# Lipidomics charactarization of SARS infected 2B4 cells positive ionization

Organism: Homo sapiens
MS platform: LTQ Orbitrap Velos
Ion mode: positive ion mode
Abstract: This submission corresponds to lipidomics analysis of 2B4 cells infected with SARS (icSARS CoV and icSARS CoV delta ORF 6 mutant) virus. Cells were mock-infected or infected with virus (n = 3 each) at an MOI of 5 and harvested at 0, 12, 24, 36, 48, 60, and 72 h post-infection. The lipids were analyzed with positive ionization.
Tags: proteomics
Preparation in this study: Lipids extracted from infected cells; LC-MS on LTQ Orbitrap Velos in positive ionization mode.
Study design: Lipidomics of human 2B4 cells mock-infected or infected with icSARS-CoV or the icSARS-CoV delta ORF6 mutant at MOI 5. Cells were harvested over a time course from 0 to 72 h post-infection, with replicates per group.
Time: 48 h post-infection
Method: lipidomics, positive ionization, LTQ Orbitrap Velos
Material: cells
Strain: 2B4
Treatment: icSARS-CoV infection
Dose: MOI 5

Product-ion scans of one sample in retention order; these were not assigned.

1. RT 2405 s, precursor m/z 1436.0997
690.5907[83]
704.6492[12]
716.6608[7]
720.6039[7]
746.6110[100]
760.6331[14]
929.6965[9]
1377.1702[8]

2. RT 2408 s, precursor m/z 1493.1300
746.6367[100]
747.6271[89]
760.6417[15]
761.6394[16]
929.7009[5]
930.7554[6]
1434.1569[6]

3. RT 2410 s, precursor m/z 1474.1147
690.5917[69]
704.5771[13]
716.6294[25]
758.6313[30]
783.6703[4]
784.6475[100]
798.7526[14]
967.7173[6]
1415.2360[7]

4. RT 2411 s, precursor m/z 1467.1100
720.5933[90]
721.6082[76]
734.6532[16]
735.6203[15]
746.6332[92]
747.6404[100]
760.6639[15]
761.6805[16]
903.7445[4]
904.7106[6]
930.7516[6]
1408.1575[10]

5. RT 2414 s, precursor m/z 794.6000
184.0480[100]
185.0383[20]
186.0385[5]
652.6047[5]
653.5949[39]
735.5745[12]

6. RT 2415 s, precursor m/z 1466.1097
720.5952[86]
733.7725[11]
734.6082[16]
746.6081[100]
760.6226[15]
903.7885[5]
929.8256[5]
1407.1216[7]

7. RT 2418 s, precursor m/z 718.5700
184.0435[100]
185.0422[13]
577.5767[13]

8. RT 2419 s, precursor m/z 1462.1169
690.5992[33]
704.6913[8]
716.6016[100]
730.6377[17]
746.6332[87]
760.7339[13]
772.6125[46]
786.7300[7]
899.6674[8]
929.6876[10]
1403.2601[9]

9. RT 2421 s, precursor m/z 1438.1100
690.5660[31]
691.6017[53]
692.5921[100]
705.6649[11]
706.6096[23]
718.6380[13]
720.6536[9]
732.6003[18]
746.6107[76]
747.6144[63]
748.6260[36]
760.6752[14]
929.7371[8]
1379.1763[11]

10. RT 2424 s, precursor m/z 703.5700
184.0132[100]
541.5779[15]
685.6188[15]

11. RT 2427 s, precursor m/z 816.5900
184.0297[100]
550.3700[17]
631.6130[7]
675.5863[8]
756.5804[15]
757.5673[7]

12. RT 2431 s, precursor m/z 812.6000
184.0634[100]
185.0406[20]
185.9993[5]
627.6196[24]
753.5656[11]

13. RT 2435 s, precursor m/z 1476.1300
690.6526[10]
691.7714[11]
692.6078[100]
706.6748[12]
716.6803[11]
717.6340[11]
718.6288[30]
758.6273[23]
759.6559[13]
760.6601[12]
784.6381[82]
785.6222[14]
798.6227[15]
1417.1677[15]

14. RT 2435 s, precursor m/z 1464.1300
692.6169[95]
706.6239[27]
716.6108[25]
717.6281[34]
718.6210[100]
732.6116[50]
746.6306[72]
747.6459[46]
748.6067[30]
758.6440[19]
772.6301[91]
773.7454[17]
786.7374[19]
1405.2090[17]

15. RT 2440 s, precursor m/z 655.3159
263.3058[6]
281.2490[80]
339.9825[24]
509.5154[6]
599.3774[10]
638.2280[100]

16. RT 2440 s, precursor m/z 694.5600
184.0732[100]
185.0768[29]
186.0776[13]

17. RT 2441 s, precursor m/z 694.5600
184.0291[100]
185.0134[34]
186.0428[16]
638.4579[18]
677.5946[4]

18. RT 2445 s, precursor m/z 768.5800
184.0405[100]
185.0334[21]
186.0258[6]
527.3842[7]
528.3557[4]
585.5299[6]
626.5995[4]
627.5875[36]
709.5530[26]

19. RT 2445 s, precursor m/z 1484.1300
692.6030[80]
706.6338[10]
716.6193[7]
717.6254[12]
718.6949[34]
732.6367[6]
766.6067[23]
767.6459[15]
768.6803[11]
792.6776[100]
793.6489[10]
806.7433[15]
975.6980[7]
1425.2656[9]

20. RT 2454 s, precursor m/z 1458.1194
692.6059[100]
706.6024[10]
766.6093[78]
767.6273[4]
780.6516[14]
875.6559[5]
949.7041[9]
1399.1427[5]

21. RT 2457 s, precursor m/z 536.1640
149.0447[43]
167.0551[15]
221.0841[10]
223.0632[9]
239.0944[5]
264.2682[9]
281.0507[61]
299.0612[100]
341.0174[8]
344.9759[24]
359.0280[15]
415.0357[34]

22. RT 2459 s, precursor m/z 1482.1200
690.5490[7]
692.6031[6]
716.5983[83]
730.6786[10]
766.6030[100]
780.6238[12]
790.5917[5]
792.6619[22]
899.7507[5]
949.6592[8]
1423.2001[8]

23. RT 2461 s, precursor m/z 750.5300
364.2703[78]
365.2723[100]
366.2837[52]
385.2836[21]
386.2757[40]
387.2790[31]
609.5657[9]
732.5845[34]

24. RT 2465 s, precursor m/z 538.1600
149.0446[79]
151.0412[19]
167.0551[31]
281.0505[61]
282.0511[34]
283.0479[58]
299.0611[100]
300.0616[54]
301.0583[98]
344.9754[17]
345.9759[17]
346.9732[34]
361.0245[18]
417.0338[49]

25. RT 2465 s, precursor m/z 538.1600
281.0524[11]
282.0528[7]
283.0531[13]
504.1849[9]
505.1647[42]
520.1194[34]
521.1819[100]

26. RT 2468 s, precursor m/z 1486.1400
692.6768[46]
693.6177[69]
694.6245[36]
718.6482[73]
719.6284[100]
720.6699[88]
766.6738[80]
767.7175[79]
768.6504[61]
792.7083[46]
793.6655[98]
794.6903[70]
807.7295[19]
1427.3046[18]

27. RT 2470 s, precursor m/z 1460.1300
692.6185[75]
693.6472[100]
694.6255[37]
706.7451[10]
716.6833[22]
718.7001[33]
742.6694[23]
744.6943[27]
766.7539[39]
767.6705[84]
768.6655[61]
781.7766[17]
782.7250[9]
1401.1754[15]

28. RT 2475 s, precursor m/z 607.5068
279.2451[38]
495.3139[11]
551.3736[100]
552.0576[5]
589.5781[6]

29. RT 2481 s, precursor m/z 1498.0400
705.8433[10]
706.6890[27]
716.7544[14]
720.6447[6]
732.5630[60]
733.2905[9]
746.6168[11]
766.6312[100]
780.7241[23]
782.7423[19]
792.6997[30]
806.6581[14]
975.7754[8]
1439.2323[10]

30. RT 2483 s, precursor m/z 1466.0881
692.5610[20]
693.6985[40]
694.6785[21]
718.6287[75]
719.7196[100]
720.6638[73]
733.7047[30]
734.6938[29]
746.6825[55]
747.7188[72]
748.6399[49]
772.6672[27]
773.7583[37]
1407.3116[19]

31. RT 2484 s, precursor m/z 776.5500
385.2764[18]
386.2880[36]
387.2900[23]
390.2681[68]
391.2786[100]
392.2819[54]
591.5788[8]
635.5862[11]
758.5871[29]

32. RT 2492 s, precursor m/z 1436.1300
692.6707[7]
716.6860[4]
717.6740[7]
718.6769[100]
719.6674[12]
720.7379[7]
732.6951[15]
744.6674[9]
901.8068[8]
1377.2019[4]

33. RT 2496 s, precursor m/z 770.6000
184.0268[100]
185.0141[21]
186.0147[6]
386.2448[6]
505.2639[5]
629.5375[18]
647.5399[10]
727.5254[100]

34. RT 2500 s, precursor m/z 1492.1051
718.6388[64]
719.5925[100]
720.6248[74]
732.6290[49]
733.6227[29]
734.6510[48]
746.7133[89]
747.7979[22]
758.6490[28]
760.7465[54]
772.7567[80]
773.6373[78]
774.6664[48]
1433.1370[28]

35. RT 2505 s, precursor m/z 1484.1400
692.6047[27]
716.6630[43]
717.9817[10]
718.6520[100]
730.7161[7]
732.7925[7]
742.6249[36]
756.6699[8]
766.6236[73]
768.6465[75]
780.7258[19]
792.6195[23]
949.8132[9]
1425.2280[11]

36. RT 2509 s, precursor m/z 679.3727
305.2787[17]
322.0059[38]
323.2937[100]
623.4133[14]
661.4882[9]
662.3708[76]

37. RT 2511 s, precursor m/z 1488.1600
718.6180[56]
719.6296[84]
720.6426[64]
742.6217[20]
744.7015[18]
746.6585[22]
768.6581[64]
769.6483[100]
770.6310[58]
772.6185[15]
782.7025[12]
783.7731[15]
784.7054[12]
1429.1510[11]

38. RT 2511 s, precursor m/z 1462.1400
693.7604[12]
718.6360[100]
719.6332[46]
720.6475[33]
732.6783[19]
742.6307[22]
743.6649[34]
744.6545[90]
746.6863[15]
758.6975[13]
768.7210[10]
769.7026[21]
770.6765[15]
1403.1694[15]

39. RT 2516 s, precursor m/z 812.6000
184.0133[100]
184.9986[20]
627.5637[28]

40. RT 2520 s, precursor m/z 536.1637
149.0446[35]
167.0552[12]
221.0842[8]
223.0630[7]
281.0506[49]
299.0611[78]
341.0168[5]
344.9757[19]
359.0278[12]
403.2394[7]
415.0354[25]
423.2072[12]
479.2700[100]
480.2730[34]

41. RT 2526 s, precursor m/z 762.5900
184.0730[100]
185.0767[24]
186.0775[11]

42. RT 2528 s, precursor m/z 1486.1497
718.6371[74]
732.6916[12]
744.7731[5]
768.6779[100]
769.6024[5]
782.7830[12]
794.7660[4]
951.7717[8]
1427.2812[7]

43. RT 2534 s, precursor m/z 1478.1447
718.6566[100]
719.6018[6]
732.7338[11]
734.6789[7]
744.7181[10]
760.6798[70]
774.7100[12]
901.7867[4]
943.7781[9]
1419.2214[6]

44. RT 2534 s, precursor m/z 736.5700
184.0731[100]
185.0768[26]
186.0773[11]

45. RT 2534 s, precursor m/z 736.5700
184.0369[67]
185.0023[21]
186.0150[10]
359.2592[34]
378.2935[100]
718.5710[19]

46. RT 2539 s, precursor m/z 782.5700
184.0046[49]
599.5370[18]
723.5223[100]

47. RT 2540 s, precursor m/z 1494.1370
733.6838[5]
734.6387[90]
748.6420[13]
760.6438[100]
761.6523[4]
774.6661[13]
917.7761[5]
943.6683[5]
1435.2841[7]

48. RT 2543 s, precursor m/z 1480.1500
718.6392[52]
719.6259[100]
720.6183[71]
733.7673[9]
734.5969[30]
744.6709[13]
745.5935[14]
746.6752[21]
760.6628[44]
761.6424[68]
762.6709[43]
775.7029[10]
944.7832[14]
1421.3196[12]

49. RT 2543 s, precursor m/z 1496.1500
734.6198[48]
735.6292[93]
736.6104[44]
748.7324[7]
749.6058[18]
750.6348[8]
760.6190[56]
761.6458[100]
762.6948[54]
774.8420[6]
775.7462[14]
776.6618[9]
918.7830[7]
1437.1819[13]

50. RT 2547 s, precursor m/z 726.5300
361.2810[17]
362.2903[30]
363.2866[21]
364.2659[69]
365.2603[100]
366.2595[54]
708.5668[32]

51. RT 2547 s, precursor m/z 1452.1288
692.6356[28]
706.7213[4]
717.8280[4]
718.6174[100]
732.6444[10]
734.6413[61]
748.7195[11]
760.7231[20]
917.6865[9]
1393.2034[8]

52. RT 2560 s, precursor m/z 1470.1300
734.6461[54]
735.6400[100]
736.6245[57]
748.6422[9]
749.7203[14]
750.7000[8]
918.7676[6]
1411.2288[6]

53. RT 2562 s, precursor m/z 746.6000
184.0247[100]
185.0222[18]
186.0266[6]
386.2203[4]
605.5443[11]
623.5353[5]
703.5321[67]

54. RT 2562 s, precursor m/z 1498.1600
184.0730[100]
185.0766[23]
186.0774[12]

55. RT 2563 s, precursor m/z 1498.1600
734.6137[26]
735.6342[72]
736.6466[86]
737.6300[66]
738.7219[21]
749.6559[12]
760.6757[21]
761.6740[72]
762.6600[100]
763.6461[78]
764.6588[25]
776.7035[13]
777.7490[12]
1439.1892[16]

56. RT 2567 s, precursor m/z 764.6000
184.0731[100]
185.0768[41]
186.0775[45]
187.0808[10]

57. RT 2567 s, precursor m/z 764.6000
184.0047[100]
185.0103[46]
186.0180[47]
187.0158[11]
705.6132[5]

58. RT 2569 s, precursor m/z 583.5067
203.1476[9]
261.2377[6]
267.2933[8]
269.2165[18]
277.3279[6]
279.2504[100]
285.2085[13]
287.2424[6]
425.4280[5]
491.4875[16]
509.5174[8]
527.4247[22]
547.5540[6]
565.5535[29]

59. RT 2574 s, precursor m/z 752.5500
361.2958[14]
362.2891[28]
363.2769[16]
364.2754[56]
365.2765[73]
366.2749[39]
387.3004[19]
388.2957[38]
389.3281[28]
390.2988[67]
391.2909[100]
392.2993[59]
611.5894[20]
734.5963[58]

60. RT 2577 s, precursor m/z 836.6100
184.0279[100]
184.9995[14]
651.5968[13]

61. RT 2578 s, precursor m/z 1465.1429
704.5955[68]
705.6055[82]
718.6661[11]
719.6251[9]
731.6409[21]
734.7162[24]
760.6092[100]
761.6276[91]
774.6635[15]
775.7004[11]
917.7355[14]
943.6873[28]
944.6936[10]
1406.1769[7]

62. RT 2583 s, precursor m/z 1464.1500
703.6951[5]
704.6006[84]
718.6967[11]
730.6404[8]
734.6157[10]
760.6323[100]
761.6755[10]
774.6427[13]
887.7661[7]
943.7118[13]
944.8407[7]
1405.2330[6]

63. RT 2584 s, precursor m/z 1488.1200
308.0442[20]
718.6366[38]
720.7371[14]
728.6377[13]
744.7284[100]
745.8998[12]
758.6384[18]
770.5724[32]
884.6412[70]
885.7561[54]
910.0013[12]
910.7277[70]
911.7185[71]
965.9160[13]

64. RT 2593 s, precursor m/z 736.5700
184.0731[100]
185.0768[27]
186.0776[10]

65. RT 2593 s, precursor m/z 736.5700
184.0279[100]
185.0193[30]
186.0188[13]

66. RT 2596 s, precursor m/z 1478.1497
692.6653[5]
717.6445[4]
718.6545[100]
732.6677[12]
734.6562[12]
744.6562[19]
760.6559[72]
761.7357[6]
774.7727[13]
943.7540[8]
1419.2870[6]

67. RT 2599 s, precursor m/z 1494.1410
734.6282[91]
748.7228[12]
760.6423[100]
774.6802[16]
917.8127[7]
943.7898[6]
1435.2283[5]

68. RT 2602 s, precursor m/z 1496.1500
734.6094[55]
735.6345[94]
736.6267[52]
748.7428[11]
749.7434[12]
750.7245[7]
760.6340[57]
761.6550[100]
762.6353[58]
774.6752[8]
775.6664[15]
776.6980[8]
944.7546[7]
1437.2611[13]

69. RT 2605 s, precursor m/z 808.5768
184.0217[15]
625.5689[21]
749.5499[100]

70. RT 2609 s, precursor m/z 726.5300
337.2808[11]
361.2774[15]
362.2741[29]
363.2810[21]
364.2654[64]
365.2626[92]
366.2636[50]
390.2762[47]
546.5753[5]
585.5765[100]
708.5696[35]

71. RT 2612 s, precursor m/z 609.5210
213.1893[5]
269.2025[7]
277.2794[6]
279.2627[100]
285.2708[6]
305.2882[16]
311.2455[10]
355.0839[30]
517.5648[6]
535.5547[6]
553.3574[13]
591.5971[36]
592.5979[6]
601.0815[5]

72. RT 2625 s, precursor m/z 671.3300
295.3004[45]
296.3335[16]
297.3467[20]
340.0375[5]
341.1008[6]
341.9997[16]
653.2195[8]
654.3265[100]

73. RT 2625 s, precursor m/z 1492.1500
706.6853[21]
731.6444[7]
732.6318[100]
734.6445[6]
746.6611[14]
758.5902[6]
760.6350[82]
761.6281[10]
762.6929[5]
774.7218[14]
786.6538[20]
943.7678[13]
944.7145[5]
1433.1847[8]

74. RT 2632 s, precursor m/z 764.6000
184.0731[100]
185.0767[38]
186.0775[38]
187.0809[10]

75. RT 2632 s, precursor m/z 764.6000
184.0168[100]
185.0154[48]
186.0133[48]
186.9843[12]
609.5854[5]
623.5226[20]
705.5366[6]

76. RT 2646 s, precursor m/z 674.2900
97.1010[6]
104.0908[4]
135.1169[5]
149.1312[4]
184.0721[6]
266.2842[7]
311.2576[100]
339.2968[5]
351.0580[4]
364.2617[20]
674.2876[34]

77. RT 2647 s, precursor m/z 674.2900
311.2615[23]
364.2540[100]
656.5053[24]
657.4514[7]

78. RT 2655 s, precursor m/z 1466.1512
705.6830[5]
706.6498[100]
720.6763[10]
732.7562[20]
734.6962[15]
760.6738[77]
761.6464[6]
774.6849[14]
943.7554[10]
1407.1812[5]

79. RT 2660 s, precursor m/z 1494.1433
732.6546[5]
733.6510[10]
734.6188[91]
748.6735[13]
760.6537[100]
761.6445[9]
762.6933[6]
774.6746[15]
917.6259[6]
943.7108[5]
1435.2084[8]

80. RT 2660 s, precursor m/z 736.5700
184.0732[100]
185.0769[27]
186.0775[11]

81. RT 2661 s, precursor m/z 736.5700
184.0186[100]
185.0137[29]
186.0230[12]

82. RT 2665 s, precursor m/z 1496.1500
734.6297[55]
735.6545[93]
736.6593[44]
748.7262[11]
749.6824[13]
760.6565[48]
761.6720[100]
762.6657[62]
774.7473[7]
775.6938[15]
776.6710[10]
918.8926[7]
944.5916[6]
1437.2158[11]

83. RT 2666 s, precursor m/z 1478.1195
692.6211[14]
718.5956[100]
732.6765[8]
734.6329[10]
744.7501[9]
746.6300[6]
748.6135[6]
760.7055[78]
761.6560[10]
762.6527[6]
774.5870[9]
786.6853[12]
943.7898[8]
1419.2169[10]

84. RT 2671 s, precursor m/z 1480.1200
706.6758[17]
718.6797[44]
719.6542[89]
720.6533[89]
732.6484[28]
734.6666[34]
746.7406[34]
748.7180[26]
760.6340[100]
761.7330[55]
762.7284[44]
774.6846[32]
775.7321[14]
1421.2601[15]

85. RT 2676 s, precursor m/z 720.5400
184.0349[16]
577.5959[10]
578.6204[14]
579.5791[100]

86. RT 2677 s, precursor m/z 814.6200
184.0423[100]
185.0475[22]
186.0386[6]
629.6011[4]
673.6041[34]
755.5778[5]
771.5678[39]

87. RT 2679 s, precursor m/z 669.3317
277.2368[12]
295.2745[97]
340.0033[33]
652.2940[100]

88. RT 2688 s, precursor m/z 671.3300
278.3147[6]
295.2552[62]
296.2972[32]
297.3127[28]
340.0749[13]
341.0261[6]
342.1096[16]
653.3247[11]
654.4113[100]

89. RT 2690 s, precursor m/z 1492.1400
706.6196[16]
732.6321[100]
734.6544[5]
746.6116[11]
758.6439[8]
760.6404[87]
774.6627[16]
786.6506[18]
943.6926[8]
1433.2611[6]

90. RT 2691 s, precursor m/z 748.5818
184.0672[100]
364.2568[59]
385.2682[22]
607.5889[9]
730.5740[8]

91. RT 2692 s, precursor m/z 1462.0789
603.7017[13]
692.5684[50]
702.6528[18]
718.6494[74]
730.5464[41]
732.6311[16]
734.6588[28]
744.5575[100]
756.7277[24]
759.8906[14]
770.6448[18]
774.8114[11]
885.7733[20]
1403.2064[19]
